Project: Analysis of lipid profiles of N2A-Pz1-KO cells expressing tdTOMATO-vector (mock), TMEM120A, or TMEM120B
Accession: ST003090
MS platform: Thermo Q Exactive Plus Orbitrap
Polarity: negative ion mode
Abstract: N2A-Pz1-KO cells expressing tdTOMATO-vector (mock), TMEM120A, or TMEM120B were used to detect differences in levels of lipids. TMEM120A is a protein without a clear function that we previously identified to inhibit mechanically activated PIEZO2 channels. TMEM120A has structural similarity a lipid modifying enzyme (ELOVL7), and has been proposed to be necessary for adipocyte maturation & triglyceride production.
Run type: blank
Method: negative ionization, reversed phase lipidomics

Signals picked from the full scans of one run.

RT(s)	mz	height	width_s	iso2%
735	321.238	1.2e5	7	-
735	426.876	9.8e4	7	-
735	589.517	1.6e6	8	9
735	351.251	3.1e5	8	-
735	407.314	1.7e5	12	-
735	534.000	9.6e4	9	-
736	389.288	4.0e6	11	-
736	567.535	2.9e6	8	-
736	325.311	1.8e6	11	-
736	344.285	1.6e6	11	86
736	672.523	4.4e5	9	-
736	430.339	2.7e5	4	-
736	530.276	2.4e5	15	-
736	387.328	2.2e5	9	-
736	428.286	1.6e5	9	-
736	465.307	1.4e5	38	-
736	288.995	9.6e4	11	-
736	368.241	3.2e5	15	-
736	423.259	2.9e5	11	-
736	241.217	1.8e5	5	-
736	262.038	1.4e5	7	-
736	449.276	1.3e5	8	-
736	467.005	1.3e5	10	-
736	283.317	1.0e5	9	-
736	240.063	9.6e4	9	-
737	393.267	5.3e5	10	-
737	341.222	2.4e5	13	-
737	895.773	1.7e5	7	-
737	433.254	1.6e5	16	-
737	539.504	1.2e5	11	-
737	284.114	8.7e4	11	-
737	447.270	2.5e6	14	-
737	431.336	3.5e5	10	-
737	343.219	1.1e5	5	-
737	1059.778	9.7e4	10	-
738	529.273	7.0e5	17	-
738	427.283	4.2e5	14	-
738	509.285	3.9e5	15	-
738	346.280	1.4e5	10	-
738	532.247	1.1e5	6	-
738	266.151	1.1e5	8	-
738	835.527	2.1e5	3	-
738	227.202	1.7e5	29	-
738	204.942	1.3e5	5	-
739	611.276	2.8e5	17	-
739	226.057	1.6e5	9	-
740	204.036	1.6e5	27	-
740	475.030	1.0e5	7	-
740	836.534	9.1e4	4	-
740	351.221	8.7e4	34	-
741	592.292	8.1e4	2	-
742	417.321	9.6e4	3	-
743	227.054	2.9e5	55	-
743	204.942	1.7e5	70	-
744	223.020	9.6e5	131	-
744	236.971	1.4e5	141	-
745	519.347	2.2e5	16	-
745	373.313	9.5e4	9	-
746	201.025	1.2e5	15	-
746	520.351	1.0e5	13	-
747	459.326	6.9e5	13	6
749	339.327	2.8e5	15	-
752	206.007	1.5e5	11	-
753	387.026	4.6e5	97	-
753	469.029	1.9e5	84	-
753	306.026	9.4e4	99	-
753	313.078	4.8e5	10	15
753	291.007	1.4e5	78	-
753	314.078	1.0e5	11	-
754	239.060	3.6e5	11	-
754	223.028	8.8e4	11	-
755	305.023	9.0e5	115	-
755	297.280	2.2e5	13	-
759	397.332	1.0e5	13	-
762	218.032	1.0e5	4	-
762	204.036	1.4e5	29	-
765	373.010	1.1e5	86	-
765	227.202	1.1e5	3	-
766	220.991	8.8e4	11	-
766	206.007	1.7e5	15	-
767	407.295	1.8e5	10	-
768	520.351	8.6e4	14	-
772	519.348	2.1e5	21	-
774	239.060	3.4e5	11	13
774	313.078	3.4e5	11	15
775	206.007	1.8e5	7	-
775	220.991	8.4e4	12	-
776	351.327	1.2e5	16	-
777	353.342	2.9e5	17	-
777	566.442	2.4e5	11	10
777	217.003	1.6e5	8	-
777	311.295	2.2e6	11	2
777	393.298	2.2e5	10	-
778	373.313	9.4e4	12	-
779	365.342	3.0e5	16	-
780	449.361	8.6e4	13	-
781	218.031	1.4e5	15	-
782	367.358	8.1e5	13	4
783	337.311	9.2e4	12	-
785	218.032	1.3e5	2	-
786	217.003	1.6e5	11	-
791	227.054	2.6e5	130	-
791	240.059	1.1e5	10	-
791	220.991	9.0e4	6	-
791	449.042	1.6e5	130	-
792	223.028	1.7e5	10	-
792	314.078	8.1e4	8	-
793	226.058	1.2e5	73	-
793	217.003	1.5e5	6	-
794	381.374	2.7e5	15	-
794	218.031	1.2e5	18	-
794	425.363	1.1e5	15	-
795	325.311	1.6e5	20	-
795	788.547	1.4e5	16	-
797	240.979	1.3e5	101	-
797	412.285	8.2e4	15	-
798	204.036	1.7e5	33	-
800	227.202	1.3e5	46	-
801	220.991	8.1e4	44	-
805	240.059	1.2e5	5	-
806	217.003	1.3e5	8	-
809	701.514	8.5e4	16	-
812	393.374	1.5e5	15	-
812	340.330	1.3e5	12	-
812	478.318	9.2e4	23	-
814	339.327	5.1e5	11	-
815	217.003	1.2e5	5	-
816	241.217	1.1e5	29	-
816	396.393	9.2e4	13	-
817	395.389	3.0e5	16	-
818	407.389	4.2e5	15	-
818	240.059	1.2e5	21	-
819	409.405	8.1e5	13	-
819	226.058	1.2e5	57	-
821	410.408	2.6e5	13	-
822	217.003	1.1e5	12	-
826	367.038	2.9e5	144	-
828	353.342	2.4e5	12	-
828	227.202	1.2e5	20	-
829	423.420	2.0e5	18	-
829	240.059	1.2e5	3	-
829	473.400	1.4e5	11	-
829	250.976	1.4e5	23	-
833	217.003	9.0e4	23	-
834	240.979	1.2e5	15	-
835	280.979	9.2e4	151	-
836	595.542	2.4e5	12	-
836	250.976	1.4e5	30	-
837	240.059	1.5e5	7	-
837	598.516	9.4e4	14	-
837	362.981	8.4e4	128	-
838	242.176	1.4e5	119	-
839	487.379	6.4e5	13	-
840	204.036	1.9e5	48	-
840	527.446	1.6e5	10	-
844	605.478	1.3e5	10	11
844	449.361	9.0e4	10	-
844	367.358	7.8e5	12	-
844	435.420	1.4e5	15	-
845	223.028	2.8e5	11	-
846	240.059	2.1e5	10	9
847	437.436	2.9e5	16	-
847	450.439	1.1e5	13	-
848	449.436	3.0e5	13	-
849	555.536	1.0e5	12	-
851	451.452	6.7e5	13	-
851	481.426	8.8e4	13	-
853	315.075	1.4e5	64	-
854	240.059	1.9e5	3	-
854	382.377	1.1e5	12	-
856	381.374	4.0e5	13	-
858	465.467	2.2e5	21	-
859	623.573	3.0e5	12	14
861	204.036	2.1e5	16	-
861	626.548	1.2e5	12	-
864	240.059	1.8e5	12	-
866	572.432	2.9e5	10	10
868	395.389	4.9e5	13	5
870	477.467	1.5e5	15	-
871	223.028	3.2e5	19	-
873	242.176	1.8e5	25	-
874	479.483	3.2e5	14	9
874	491.483	3.8e5	13	-
875	493.498	6.6e5	14	8
876	204.036	2.0e5	10	-
880	223.028	3.5e5	5	-
880	314.078	1.9e5	65	7
880	239.060	1.3e6	73	-
880	313.078	9.9e5	64	-
880	409.405	1.7e5	16	-
882	651.604	1.4e5	11	-
883	529.462	7.7e6	11	-
883	531.468	5.7e5	11	-
883	241.056	1.6e5	65	-
883	314.082	8.3e4	61	-
884	223.028	3.7e5	5	-
884	240.059	2.5e5	26	-
884	204.036	2.3e5	7	-
884	234.976	1.9e5	40	-
884	507.514	1.8e5	21	-
884	565.439	1.0e5	11	-
884	242.176	2.0e5	13	-
885	530.465	3.0e6	11	-
886	297.047	1.1e5	30	-
887	204.036	2.0e5	7	-
890	223.028	3.8e5	4	-
890	423.420	2.3e5	11	6
890	250.976	1.8e5	48	-
890	527.446	1.6e6	13	-
891	639.629	8.3e4	13	-
891	223.028	3.1e5	4	-
891	242.176	1.9e5	7	-
892	297.047	1.3e5	30	-
893	521.530	3.0e5	14	-
894	536.548	2.6e5	13	-
894	533.530	2.6e5	13	-
894	204.036	1.9e5	6	-
894	519.514	1.3e5	13	-
895	522.533	1.2e5	12	-
896	535.545	5.9e5	13	-
896	437.436	8.7e4	14	-
899	223.028	2.5e5	2	-
901	223.028	2.8e5	4	-
903	549.561	1.9e5	21	-
904	204.036	2.1e5	8	-
904	234.976	1.8e5	13	-
905	451.452	1.4e5	12	-
905	683.584	8.5e4	11	-
906	204.036	2.2e5	6	-
906	243.953	2.1e5	133	-
907	340.203	1.2e5	432	-
908	223.028	2.2e5	3	-
908	239.129	8.1e4	43	-
909	561.561	1.4e5	12	-
911	575.577	2.8e5	12	-
911	563.577	2.7e5	13	15
912	577.593	5.1e5	13	-
912	290.969	1.2e5	107	-
913	257.240	9.3e4	39	-
917	223.028	1.5e5	11	-
918	591.608	1.3e5	20	-
920	234.976	2.1e5	23	-
922	311.168	8.3e5	475	-
922	204.036	2.4e5	18	-
925	339.200	5.0e5	478	-
925	326.187	1.6e5	397	-
926	617.624	1.6e5	12	-
927	603.608	9.7e4	13	-
927	606.627	9.4e4	15	-
927	325.184	7.3e5	480	-
927	619.640	3.4e5	12	-
928	265.148	8.4e5	504	-
928	277.181	1.9e5	446	-
928	605.624	2.0e5	13	-
928	618.627	8.2e4	11	-
932	240.983	2.1e5	365	-
934	633.655	1.0e5	23	-
937	204.036	2.6e5	12	-
938	490.892	1.1e5	406	-
941	297.153	3.2e5	465	-
944	659.671	1.4e5	12	-
944	647.671	1.4e5	16	-
944	257.240	1.0e5	43	-
944	661.686	2.4e5	13	-
944	234.976	2.0e5	19	-
946	227.202	2.3e5	167	-
946	662.690	1.2e5	14	-
947	259.999	1.8e5	462	-
949	775.615	9.1e4	43	-
952	241.020	1.3e5	108	-
956	250.976	1.5e5	196	-
958	234.976	2.2e5	11	-
959	428.873	1.8e5	452	-
960	239.129	9.1e4	3	-
960	704.738	9.0e4	15	-
960	623.917	1.9e5	432	-
962	703.735	1.4e5	15	-
962	689.719	9.4e4	16	-
966	253.217	1.1e5	370	-
967	242.176	2.6e5	211	-
967	1053.887	8.0e4	10	32
968	241.217	2.2e5	222	-
968	426.876	1.0e5	401	-
970	488.895	1.3e5	345	-
970	288.994	1.1e5	462	-
972	257.240	9.6e4	20	-
976	243.899	8.7e4	98	-
977	467.244	1.8e5	430	-
977	745.781	8.9e4	16	-
978	287.994	8.6e5	490	-
978	430.871	1.6e5	435	-
980	234.976	2.1e5	33	-
993	201.025	2.0e5	47	-
993	288.030	5.2e5	465	-
999	213.186	1.0e5	461	-
1001	239.129	8.4e4	38	-
1004	201.025	2.3e5	4	-
1013	429.054	8.3e4	10	-
1016	201.025	2.5e5	9	-
1016	257.240	1.2e5	122	-
1018	429.054	8.1e4	6	-
1024	417.322	8.1e4	399	-
1026	292.025	1.7e5	458	-
1026	479.323	1.3e5	339	-
1028	201.025	2.7e5	11	-
1029	429.054	9.1e4	25	-
1030	286.039	9.6e4	42	-
1035	241.020	1.2e5	263	-
1042	286.039	8.2e4	12	-
1049	286.039	1.0e5	14	-
1058	286.039	1.0e5	11	-
1069	651.948	9.4e4	270	-
1070	286.039	9.6e4	3	-
1073	266.051	1.5e5	376	-
1078	286.039	9.5e4	12	-
1084	286.039	1.1e5	4	-
1087	260.991	1.3e5	383	-
1090	429.054	1.0e5	46	-
1094	286.039	9.5e4	8	-
1102	241.217	1.8e5	100	-
1104	286.039	1.1e5	11	-
1107	286.039	1.0e5	10	-
1109	429.054	1.1e5	18	-
1110	265.048	8.2e5	409	-
1122	286.039	1.1e5	7	-
1124	286.039	9.8e4	2	-
1125	407.187	9.5e4	368	-
1125	427.283	8.1e4	314	-
1126	286.039	1.1e5	2	-
1130	242.176	2.3e5	220	-
1130	286.039	1.1e5	7	-
1130	399.251	8.5e4	331	-
1136	257.240	9.0e4	5	-
1139	286.039	1.1e5	3	-
1140	257.240	8.3e4	12	-
1141	286.039	8.3e4	2	-
1144	286.039	1.0e5	4	-
1146	234.976	2.2e5	221	-
1147	286.039	1.1e5	3	-
1149	315.056	1.5e5	395	-
1149	286.039	1.2e5	3	-
1150	257.240	9.4e4	44	-
1152	286.039	1.1e5	4	-
1153	342.994	1.6e5	352	-
1160	286.039	1.2e5	5	-
1165	285.271	9.8e4	168	-
1166	286.039	1.0e5	7	-
1168	286.039	1.1e5	3	-
1173	286.039	1.1e5	5	-
1181	286.039	1.1e5	7	-
1182	225.994	1.1e5	181	-
1184	286.039	1.2e5	3	-
1189	286.039	1.1e5	5	-
1193	286.039	1.2e5	8	-
1193	338.239	1.1e5	371	-
1199	393.171	1.0e5	375	-
1204	286.039	1.1e5	4	-
1205	419.239	1.7e5	286	-
1205	429.054	1.4e5	206	-
1208	241.217	1.6e5	72	-
1211	206.007	1.1e6	395	-
1212	343.087	4.9e5	407	-
1212	286.039	1.2e5	5	-
1213	286.039	1.2e5	6	-
1217	203.033	3.9e6	421	-
1217	257.240	8.8e4	17	-
1218	347.051	2.7e5	362	-
1224	204.036	4.3e5	388	-
1224	286.039	1.2e5	4	-
1227	315.093	8.8e4	363	-
1228	286.039	1.1e5	4	-
1232	343.124	1.4e5	390	-
1232	286.039	1.1e5	5	-
1235	286.039	1.2e5	4	-
1236	370.013	1.5e5	316	-
1237	424.997	1.2e5	297	-
1240	286.039	1.2e5	4	-
1242	288.010	1.7e5	372	-
1243	347.151	9.2e4	364	-
1243	286.039	1.1e5	4	-
1256	286.039	1.2e5	12	-
1258	202.026	1.7e5	16	-
1259	286.039	1.2e5	5	-
1261	511.057	8.2e4	283	-
1261	227.202	1.8e5	113	-
1263	286.039	1.1e5	3	-
1265	234.976	2.4e5	117	-
1265	302.994	9.4e4	288	-
1265	286.039	1.2e5	7	-
1265	257.240	8.2e4	21	-
1270	447.270	1.4e5	281	-
1273	286.039	1.2e5	4	-
1277	286.039	1.1e5	3	-
1280	286.039	1.0e5	3	-
1284	286.039	1.2e5	6	-
1286	241.217	1.7e5	66	-
1286	217.003	1.4e5	351	-
1292	286.039	1.1e5	8	-
1293	207.010	9.2e4	325	-
1299	286.039	1.3e5	3	-
